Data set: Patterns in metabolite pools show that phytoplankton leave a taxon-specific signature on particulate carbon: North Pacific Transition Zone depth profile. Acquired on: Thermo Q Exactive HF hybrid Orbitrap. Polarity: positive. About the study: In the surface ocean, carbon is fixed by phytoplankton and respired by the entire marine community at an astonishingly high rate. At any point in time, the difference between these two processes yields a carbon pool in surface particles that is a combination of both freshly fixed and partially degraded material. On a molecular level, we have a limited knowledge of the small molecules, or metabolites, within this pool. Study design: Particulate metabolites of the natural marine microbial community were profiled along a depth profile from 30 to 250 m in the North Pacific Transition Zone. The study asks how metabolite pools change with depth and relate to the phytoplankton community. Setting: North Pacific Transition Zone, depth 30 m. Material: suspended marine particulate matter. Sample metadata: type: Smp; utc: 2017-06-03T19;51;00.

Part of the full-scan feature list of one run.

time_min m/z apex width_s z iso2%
13.08 80.948 1.7e5 68 - -
13.08 205.082 1.0e5 9 - -
13.08 330.046 9.1e4 11 - -
13.09 234.145 2.5e5 12 - -
13.09 200.109 5.5e4 7 - -
13.09 505.207 5.1e4 10 - -
13.09 256.127 5.0e4 12 - -
13.11 137.984 5.8e4 22 - -
13.11 399.210 5.7e4 9 - -
13.11 294.033 4.9e4 22 - -
13.11 233.113 4.5e4 7 - -
13.13 128.954 1.5e5 19 - -
13.13 292.036 1.3e5 24 - -
13.14 82.946 7.0e4 23 - -
13.19 289.162 4.1e5 15 1 -
13.20 204.134 2.9e5 13 - -
13.20 216.985 8.0e4 15 - -
13.20 276.130 5.6e4 9 - -
13.22 63.064 3.0e5 35 - -
13.22 521.149 1.6e5 9 1 -
13.22 226.116 5.5e4 11 - -
13.23 349.183 4.4e4 11 - -
13.25 277.140 2.2e5 9 1 -
13.25 276.119 2.1e5 11 - -
13.25 445.072 1.4e5 13 - -
13.25 140.011 1.2e5 16 - -
13.25 243.059 1.0e5 9 - -
13.25 341.127 9.0e4 11 - -
13.25 260.053 8.0e4 10 - -
13.25 299.121 6.7e4 9 - -
13.25 375.140 4.6e4 7 - -
13.26 261.156 2.0e5 17 1 -
13.26 467.054 5.8e4 12 - -
13.28 261.037 6.7e4 12 - -
13.30 98.985 2.1e5 19 - -
13.30 212.043 2.0e5 15 - -
13.30 173.021 1.8e5 16 - -
13.30 246.218 1.5e5 23 - -
13.30 440.117 1.4e5 14 1 -
13.30 195.003 1.4e5 17 - -
13.30 167.023 1.1e5 8 - -
13.30 189.005 9.1e4 9 - -
13.30 162.998 6.5e4 7 - -
13.30 239.034 5.3e4 8 - -
13.30 378.111 4.6e4 8 - -
13.30 300.192 4.4e4 109 - -
13.33 63.064 3.2e5 5 - -
13.33 116.119 1.6e5 35 - -
13.33 625.116 1.2e5 10 - -
13.33 184.980 4.6e4 8 - -
13.34 608.089 2.3e5 8 1 -
13.34 630.071 1.0e5 9 - -
13.34 263.149 8.6e4 9 2 -
13.34 652.053 5.6e4 9 - -
13.39 84.064 3.2e5 45 - -
13.39 235.092 6.1e4 17 - -
13.40 347.025 1.9e5 9 - -
13.40 522.203 1.1e5 27 1 -
13.40 527.159 7.8e4 27 - -
13.40 87.092 7.1e4 24 - -
13.40 342.070 6.5e4 10 - -
13.40 558.113 4.9e4 8 - -
13.42 325.043 4.3e5 9 1 -
13.42 369.007 9.4e4 9 - -
13.42 115.123 4.6e4 35 - -
13.43 444.271 1.0e5 107 - -
13.45 357.056 5.8e4 9 - -
13.47 165.008 8.5e4 94 - -
13.47 432.221 4.4e4 19 - -
13.48 335.074 1.7e5 8 - -
13.48 290.146 9.7e4 10 - -
13.48 100.113 8.4e4 92 - -
13.48 296.030 6.2e4 7 - -
13.50 190.993 1.2e5 8 - -
13.51 173.031 3.8e5 9 - -
13.51 245.057 1.4e5 11 - -
13.53 223.075 3.6e5 11 1 -
13.53 304.162 3.3e5 12 1 -
13.53 216.994 1.3e5 9 - -
13.53 170.012 1.1e5 8 - -
13.53 127.025 1.0e5 9 - -
13.53 195.013 9.4e4 8 - -
13.53 190.057 4.4e4 8 - -
13.54 338.090 2.4e5 9 1 -
13.59 341.127 5.5e4 9 - -
13.59 285.030 5.2e4 112 - -
13.60 262.026 4.6e4 8 - -
13.62 213.094 9.8e4 26 - -
13.62 186.160 7.6e4 41 - -
13.63 310.036 4.8e4 8 - -
13.68 373.093 1.3e5 101 - -
13.68 289.162 7.2e4 16 - -
13.68 376.194 6.3e4 12 - -
13.71 63.058 6.3e4 105 - -
13.73 276.155 1.3e5 13 - -
13.74 298.137 5.0e4 10 - -
13.76 439.132 4.7e4 6 - -
13.85 346.041 5.3e4 14 - -
13.86 324.059 1.0e5 17 - -
13.86 357.098 4.7e4 73 - -
13.89 540.211 1.0e5 64 1 -
13.94 84.064 2.8e5 28 - -
13.96 290.146 6.2e4 12 - -
13.97 235.984 5.1e4 9 - -
13.99 200.975 1.4e5 10 - -
13.99 255.029 9.6e4 9 - -
14.00 390.081 9.0e4 8 - -
14.00 349.055 7.9e4 18 - -
14.00 334.996 4.5e4 5 - -
14.02 178.993 4.0e5 9 - -
14.02 403.135 9.6e4 8 - -
14.03 111.056 2.6e5 60 - -
14.05 380.112 8.1e4 10 - -
14.05 126.078 4.5e4 250 - -
14.08 260.053 8.0e4 8 - -
14.08 476.097 5.1e4 9 - -
14.08 283.019 5.0e4 40 - -
14.11 286.990 1.7e5 9 - -
14.11 243.026 1.3e5 9 - -
14.11 363.026 6.1e4 7 - -
14.13 88.076 3.0e5 4 - -
14.13 75.056 1.3e5 76 - -
14.14 689.211 5.0e4 22 - -
14.17 147.113 1.7e5 16 - -
14.17 684.256 7.6e4 24 - -
14.19 601.195 4.8e4 8 - -
14.22 200.983 5.3e4 9 - -
14.26 164.067 8.1e4 139 - -
14.28 180.044 3.5e5 175 - -
14.31 62.982 1.6e5 28 - -
14.31 388.073 1.2e5 11 - -
14.31 144.928 5.8e4 26 - -
14.31 96.958 4.5e4 54 - -
14.31 410.055 4.5e4 11 - -
14.39 308.197 1.9e5 18 - -
14.39 202.922 1.0e5 25 - -
14.39 291.069 1.0e5 31 - -
14.39 212.033 6.8e4 26 - -
14.39 123.041 6.7e4 108 - -
14.39 212.986 4.3e4 27 - -
14.40 203.956 9.9e4 30 - -
14.40 126.032 6.4e4 26 - -
14.40 256.059 5.4e4 31 - -
14.42 450.019 4.7e4 18 - -
14.43 97.992 4.3e5 118 - -
14.43 162.929 9.2e4 24 - -
14.43 313.996 5.5e4 114 - -
14.45 84.045 1.2e5 89 - -
14.45 272.970 1.1e5 100 - -
14.45 290.034 8.3e4 22 - -
14.49 269.024 1.2e5 6 - -
14.49 298.070 6.3e4 8 - -
14.51 87.092 1.0e5 12 - -
14.51 257.153 6.3e4 27 - -
14.51 391.032 6.2e4 9 - -
14.51 231.207 5.5e4 14 - -
14.52 147.076 4.4e5 45 - -
14.52 296.046 2.5e5 102 - -
14.52 164.921 2.1e5 4 - -
14.52 369.050 1.9e5 11 - -
14.52 428.037 1.3e5 28 - -
14.52 354.026 1.2e5 4 - -
14.52 364.065 9.8e4 11 - -
14.54 88.076 3.1e5 65 - -
14.54 142.939 2.8e5 4 - -
14.54 84.045 1.2e5 4 - -
14.54 248.010 1.1e5 10 - -
14.54 183.965 1.0e5 4 - -
14.54 414.989 6.8e4 5 - -
14.54 138.103 4.4e4 80 - -
14.57 312.910 4.5e4 96 - -
14.60 260.001 3.7e5 62 - -
14.60 278.179 1.5e5 21 2 -
14.60 442.869 1.2e5 54 - -
14.60 322.847 5.4e4 55 - -
14.62 292.942 2.0e5 48 - -
14.62 366.009 4.5e4 23 - -
14.63 250.026 4.3e5 28 - -
14.63 364.013 3.5e5 26 - -
14.63 596.995 3.2e5 22 - -
14.63 333.968 2.4e5 41 - -
14.63 134.027 2.3e5 32 - -
14.63 134.025 2.1e5 32 - -
14.63 130.159 2.1e5 94 - -
14.63 407.936 1.4e5 32 - -
14.63 708.497 1.4e5 17 - -
14.63 263.150 8.8e4 19 - -
14.63 122.547 6.2e4 26 - -
14.63 161.059 5.0e4 18 - -
14.63 227.523 4.5e4 30 - -
14.63 199.181 4.5e4 147 - -
14.65 690.971 2.4e5 17 - -
14.65 823.491 2.1e5 15 1 25
14.65 880.988 1.7e5 16 1 34
14.65 825.987 1.6e5 16 - -
14.65 482.965 1.2e5 44 - -
14.65 651.001 1.1e5 14 1 -
14.65 665.839 4.9e4 33 - -
14.65 871.976 4.6e4 7 - -
14.66 481.903 2.5e5 31 - -
